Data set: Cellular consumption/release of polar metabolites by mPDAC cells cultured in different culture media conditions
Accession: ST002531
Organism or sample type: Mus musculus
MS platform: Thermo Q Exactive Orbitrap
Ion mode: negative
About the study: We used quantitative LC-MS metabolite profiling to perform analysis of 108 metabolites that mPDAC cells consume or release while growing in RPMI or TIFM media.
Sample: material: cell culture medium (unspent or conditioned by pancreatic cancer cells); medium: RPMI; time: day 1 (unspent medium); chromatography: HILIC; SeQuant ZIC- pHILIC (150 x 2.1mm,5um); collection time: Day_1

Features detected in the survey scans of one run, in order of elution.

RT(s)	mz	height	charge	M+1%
585	271.320	3.1e4	-	-
585	90.446	2.6e4	-	-
586	356.092	1.2e5	-	-
586	481.167	1.1e5	-	-
586	372.132	1.1e5	-	-
586	555.159	9.6e4	-	-
586	535.159	7.7e4	-	-
586	662.398	6.0e4	-	-
586	329.089	5.3e4	-	-
586	92.470	4.0e4	-	-
586	411.495	4.0e4	-	-
586	90.031	3.5e4	-	-
586	340.989	3.3e4	-	-
586	85.207	3.3e4	-	-
586	205.019	3.0e4	-	-
586	73.602	2.6e4	-	-
586	85.250	2.6e4	-	-
586	71.795	2.3e4	-	-
586	95.985	2.2e4	-	-
586	222.608	2.2e4	-	-
587	115.041	1.1e5	-	-
587	138.971	9.1e4	-	-
587	335.097	8.5e4	-	-
587	203.022	7.4e4	-	-
587	553.877	6.7e4	-	-
587	554.163	6.2e4	-	-
587	329.141	4.8e4	-	-
587	159.479	4.3e4	-	-
587	227.528	3.8e4	-	-
587	232.614	3.7e4	-	-
587	175.062	3.5e4	-	-
587	102.876	3.4e4	-	-
587	85.203	3.2e4	-	-
587	81.553	2.9e4	-	-
587	127.898	2.8e4	-	-
587	168.752	2.8e4	-	-
587	81.283	2.5e4	-	-
587	123.869	2.5e4	-	-
587	72.391	2.4e4	-	-
589	145.055	1.7e5	-	-
589	132.069	1.6e5	-	-
589	145.045	1.3e5	-	-
589	115.004	6.1e4	-	-
589	336.165	5.0e4	-	-
589	128.692	3.6e4	-	-
589	248.417	3.6e4	-	-
589	256.742	3.5e4	-	-
589	264.924	3.1e4	-	-
589	312.356	2.7e4	-	-
589	109.239	2.5e4	-	-
589	74.844	2.3e4	-	-
590	318.132	1.3e5	-	-
590	123.903	1.1e5	-	-
590	229.046	9.9e4	-	-
590	109.041	7.1e4	-	-
590	335.061	5.1e4	-	-
590	177.042	5.1e4	-	-
590	332.150	4.3e4	-	-
590	469.739	4.1e4	-	-
590	99.009	3.7e4	-	-
590	224.297	3.4e4	-	-
590	130.846	3.2e4	-	-
590	753.883	3.1e4	-	-
590	116.036	3.0e4	-	-
590	506.348	2.9e4	-	-
590	484.930	2.8e4	-	-
590	88.799	2.7e4	-	-
591	293.101	1.3e5	-	-
591	296.150	1.0e5	-	-
591	181.040	6.1e4	-	-
591	423.941	5.1e4	-	-
591	350.358	4.4e4	-	-
591	105.003	4.4e4	-	-
591	385.055	4.1e4	-	-
591	125.901	4.1e4	-	-
591	115.971	3.4e4	-	-
591	162.539	3.3e4	-	-
591	111.021	2.7e4	-	-
591	74.226	2.6e4	-	-
592	149.076	1.9e5	-	-
592	683.180	1.6e5	-	-
592	115.004	1.2e5	-	-
592	463.116	1.0e5	-	-
592	159.541	9.4e4	-	-
592	313.096	6.9e4	-	-
592	300.081	6.8e4	-	-
592	201.073	5.8e4	-	-
592	289.066	5.5e4	-	-
592	112.041	4.9e4	-	-
592	195.053	4.8e4	-	-
592	121.030	4.6e4	-	-
592	151.077	4.4e4	-	-
592	159.598	4.3e4	-	-
592	189.078	3.5e4	-	-
592	125.903	3.1e4	-	-
592	541.273	3.0e4	-	-
592	121.235	2.9e4	-	-
592	324.153	2.8e4	-	-
592	93.007	2.5e4	-	-
592	74.216	2.3e4	-	-
592	74.229	2.1e4	-	-
592	85.212	2.0e4	-	-
592	98.940	2.0e4	-	-
593	178.073	2.0e5	-	-
593	145.071	1.7e5	-	-
593	145.046	1.2e5	-	-
593	145.051	8.7e4	-	-
593	829.249	5.7e4	-	-
593	495.127	5.3e4	-	-
593	127.024	5.0e4	-	-
593	423.932	4.6e4	-	-
593	555.108	4.3e4	-	-
593	586.757	3.4e4	-	-
593	140.073	3.4e4	-	-
593	395.753	2.5e4	-	-
594	127.062	1.2e5	-	-
594	145.037	7.4e4	-	-
594	119.018	5.7e4	-	-
594	126.998	4.6e4	-	-
594	94.973	3.9e4	-	-
594	126.990	3.8e4	-	-
594	86.025	3.4e4	-	-
594	152.084	2.7e4	-	-
594	94.968	2.5e4	-	-
594	98.837	2.3e4	-	-
596	127.016	1.3e5	-	-
596	145.087	7.0e4	-	-
596	278.099	6.3e4	-	-
596	257.027	5.7e4	-	-
596	127.032	4.3e4	-	-
596	167.255	4.3e4	-	-
596	294.404	3.5e4	-	-
596	341.019	3.4e4	-	-
596	276.010	2.9e4	-	-
596	668.664	2.9e4	-	-
596	206.244	2.7e4	-	-
596	264.920	2.5e4	-	-
596	87.592	2.4e4	-	-
596	96.132	2.1e4	-	-
596	81.046	2.0e4	-	-
597	445.066	7.8e4	-	-
597	424.017	5.8e4	-	-
597	511.069	5.8e4	-	-
597	555.034	4.3e4	-	-
597	127.001	3.8e4	-	-
597	127.020	3.8e4	-	-
597	128.005	3.2e4	-	-
597	85.241	2.9e4	-	-
597	360.118	2.5e4	-	-
598	277.117	1.4e5	-	-
598	394.110	8.5e4	-	-
598	126.015	6.1e4	-	-
598	176.058	4.4e4	-	-
598	421.120	3.7e4	-	-
598	209.125	2.9e4	-	-
598	116.026	2.2e4	-	-
599	132.044	7.6e4	-	-
599	533.051	6.7e4	-	-
599	405.033	5.8e4	-	-
599	138.021	2.4e4	-	-
599	292.987	2.0e4	-	-
599	464.257	2.0e4	-	-
600	79.958	1.7e5	-	-
600	117.050	4.3e4	-	-
600	180.118	4.1e4	-	-
600	306.073	3.9e4	-	-
600	317.046	3.6e4	-	-
600	753.657	2.6e4	-	-
600	248.074	2.3e4	-	-
600	257.035	1.9e4	-	-
602	114.020	2.1e5	-	-
602	259.066	1.2e5	-	-
602	427.015	8.7e4	-	-
602	167.005	7.5e4	-	-
602	115.004	7.4e4	-	-
602	315.125	6.5e4	-	-
602	317.132	5.3e4	-	-
602	127.026	5.3e4	-	-
602	431.050	3.5e4	-	-
602	341.112	2.9e4	-	-
602	154.088	2.3e4	-	-
602	302.983	2.2e4	-	-
602	242.105	2.1e4	-	-
602	267.114	2.0e4	-	-
602	292.202	1.9e4	-	-
603	281.049	1.1e5	-	-
603	153.029	7.0e4	-	-
603	160.063	5.2e4	-	-
603	263.101	4.9e4	-	-
603	279.009	3.6e4	-	-
603	163.036	3.5e4	-	-
603	577.016	2.6e4	-	-
603	97.582	2.1e4	-	-
603	687.964	2.1e4	-	-
603	138.065	2.0e4	-	-
604	82.030	1.8e5	-	-
604	189.078	3.9e4	-	-
604	126.057	2.6e4	-	-
604	309.027	2.5e4	-	-
604	185.219	2.3e4	-	-
604	324.153	2.2e4	-	-
604	92.483	2.1e4	-	-
604	285.084	2.0e4	-	-
604	178.468	2.0e4	-	-
605	150.088	6.0e4	-	-
605	306.013	4.3e4	-	-
605	638.138	4.1e4	-	-
605	275.120	3.6e4	-	-
605	303.031	2.9e4	-	-
605	865.183	2.8e4	-	-
605	375.146	2.8e4	-	-
605	85.241	1.8e4	-	-
606	301.978	1.2e5	-	-
606	132.924	6.6e4	-	-
606	177.071	5.6e4	-	-
606	166.063	5.6e4	-	-
606	197.086	4.9e4	-	-
606	307.010	3.0e4	-	-
606	193.075	1.9e4	-	-
607	302.975	1.3e5	-	-
607	369.048	4.2e4	-	-
607	223.052	2.8e4	-	-
607	293.012	2.7e4	-	-
607	277.966	2.6e4	-	-
607	417.191	2.5e4	-	-
607	185.966	2.4e4	-	-
607	187.063	2.3e4	-	-
607	196.078	2.2e4	-	-
607	170.058	1.8e4	-	-
609	378.957	1.6e5	1	18
609	116.929	1.4e5	-	-
609	188.058	5.4e4	-	-
609	382.991	5.3e4	-	-
609	292.894	2.6e4	-	-
609	181.046	2.4e4	-	-
609	273.010	2.3e4	-	-
609	321.026	2.3e4	-	-
609	156.945	2.1e4	-	-
610	286.914	1.4e5	-	-
610	270.105	1.2e5	-	-
610	209.936	1.1e5	1	14
610	136.044	4.4e4	-	-
610	397.007	3.8e4	-	-
610	299.975	3.1e4	-	-
610	317.003	3.0e4	-	-
610	201.040	2.9e4	-	-
610	207.038	2.8e4	-	-
610	298.992	2.3e4	-	-
610	159.067	2.2e4	-	-
610	199.956	1.9e4	-	-
610	172.062	1.7e4	-	-
611	127.052	7.7e4	-	-
611	260.982	7.6e4	-	-
611	288.911	7.4e4	-	-
611	159.031	6.1e4	-	-
611	239.025	5.7e4	-	-
611	166.959	4.1e4	-	-
611	94.993	3.6e4	-	-
611	134.867	3.3e4	-	-
611	212.930	3.0e4	-	-
611	141.019	2.9e4	-	-
611	155.948	2.7e4	-	-
611	117.930	1.8e4	-	-
612	313.933	8.0e4	-	-
612	310.904	7.9e4	-	-
612	233.926	7.0e4	-	-
612	138.060	5.3e4	-	-
612	320.030	4.6e4	-	-
612	106.041	4.5e4	-	-
612	236.955	4.2e4	-	-
612	324.046	4.1e4	-	-
612	188.941	3.5e4	-	-
612	94.987	3.4e4	-	-
612	122.968	2.9e4	-	-
612	237.952	2.9e4	-	-
612	287.914	2.8e4	-	-
612	91.023	1.8e4	-	-
612	192.913	1.8e4	-	-
613	135.031	3.7e4	-	-
613	227.080	2.5e4	-	-
613	275.098	2.3e4	-	-
615	225.111	4.7e4	-	-
615	337.970	2.8e4	-	-
615	298.916	2.3e4	-	-
616	279.001	1.6e5	-	-
616	355.981	1.2e5	-	-
616	358.991	1.2e5	-	-
616	279.999	9.8e4	-	-
616	283.009	9.7e4	-	-
616	234.072	6.8e4	-	-
616	256.097	5.6e4	-	-
616	290.121	5.6e4	-	-
616	182.014	4.8e4	-	-
616	234.923	4.6e4	-	-
616	268.097	2.1e4	-	-
616	189.042	1.9e4	-	-
617	316.112	1.5e5	-	-
617	282.012	1.5e5	1	23
617	136.044	8.5e4	-	-
617	237.007	7.7e4	-	-
617	94.973	6.6e4	-	-
617	293.131	5.7e4	-	-
617	200.025	4.6e4	-	-
617	185.024	4.2e4	-	-
617	280.008	3.8e4	-	-
617	144.030	3.7e4	-	-
617	256.238	2.9e4	-	-
617	142.918	2.8e4	-	-
617	126.019	2.4e4	-	-
618	290.139	6.8e4	-	-
618	188.094	5.4e4	-	-
618	203.035	4.9e4	-	-
618	238.129	4.4e4	-	-
618	411.092	4.3e4	-	-
618	109.050	3.8e4	-	-
618	147.039	3.0e4	-	-
618	311.171	2.9e4	-	-
618	143.109	2.2e4	-	-
618	201.115	1.9e4	-	-
619	219.067	1.7e5	-	-
619	249.998	1.0e5	-	-
619	208.085	6.6e4	-	-
619	334.101	6.2e4	-	-
619	293.178	4.9e4	-	-
619	291.051	4.6e4	-	-
619	172.021	4.3e4	-	-
619	91.031	4.0e4	-	-
619	285.988	3.6e4	-	-
619	281.099	3.1e4	-	-
619	211.099	2.5e4	-	-
621	326.112	1.2e5	-	-
621	188.964	1.0e5	-	-
621	266.942	8.5e4	-	-
621	115.004	7.3e4	-	-
621	354.083	7.2e4	-	-
621	151.040	6.5e4	-	-
621	301.056	5.3e4	-	-
621	397.991	5.0e4	-	-
621	98.025	4.7e4	-	-
621	250.078	4.4e4	-	-
621	80.966	4.3e4	-	-
621	422.081	3.8e4	-	-
621	364.064	3.6e4	-	-
621	123.057	2.9e4	-	-
621	124.002	2.8e4	-	-
621	156.344	2.8e4	-	-
621	109.795	2.7e4	-	-
621	327.035	2.5e4	-	-
621	146.693	2.5e4	-	-
621	242.963	2.4e4	-	-
621	119.946	2.4e4	-	-
621	105.986	2.4e4	-	-
621	127.898	2.1e4	-	-
621	151.022	2.1e4	-	-
621	71.795	1.8e4	-	-
621	87.592	1.7e4	-	-
622	403.008	1.9e5	1	22
622	102.057	1.1e5	-	-
622	78.960	9.0e4	-	-
622	226.095	8.5e4	-	-
622	239.142	8.1e4	-	-
622	381.102	6.5e4	-	-
622	301.065	4.3e4	-	-
622	137.988	3.9e4	-	-
622	78.036	3.6e4	-	-
622	294.403	3.5e4	-	-
622	187.043	3.0e4	-	-
622	149.316	2.9e4	-	-
622	436.950	2.9e4	-	-
622	152.924	2.7e4	-	-
622	119.312	2.6e4	-	-
622	97.521	2.3e4	-	-
622	96.133	2.3e4	-	-
622	88.799	2.2e4	-	-
622	90.446	2.2e4	-	-
622	74.843	2.0e4	-	-
622	98.824	1.7e4	-	-
623	106.070	1.8e5	-	-
623	317.098	1.8e5	-	-
623	263.057	1.2e5	-	-
623	327.027	1.1e5	-	-
623	470.177	1.1e5	-	-
623	129.020	1.1e5	-	-
623	324.027	7.1e4	-	-
623	369.081	6.6e4	-	-
623	146.031	5.1e4	-	-
623	523.376	4.4e4	-	-
623	122.026	4.2e4	-	-
623	98.828	3.6e4	-	-
623	360.118	3.5e4	-	-
623	115.991	3.3e4	-	-
623	130.846	2.7e4	-	-
623	191.058	2.7e4	-	-
623	158.588	2.6e4	-	-
623	215.057	2.6e4	-	-
623	104.413	2.5e4	-	-
623	107.594	2.5e4	-	-
623	85.188	2.1e4	-	-
623	227.529	2.1e4	-	-
623	79.105	2.1e4	-	-
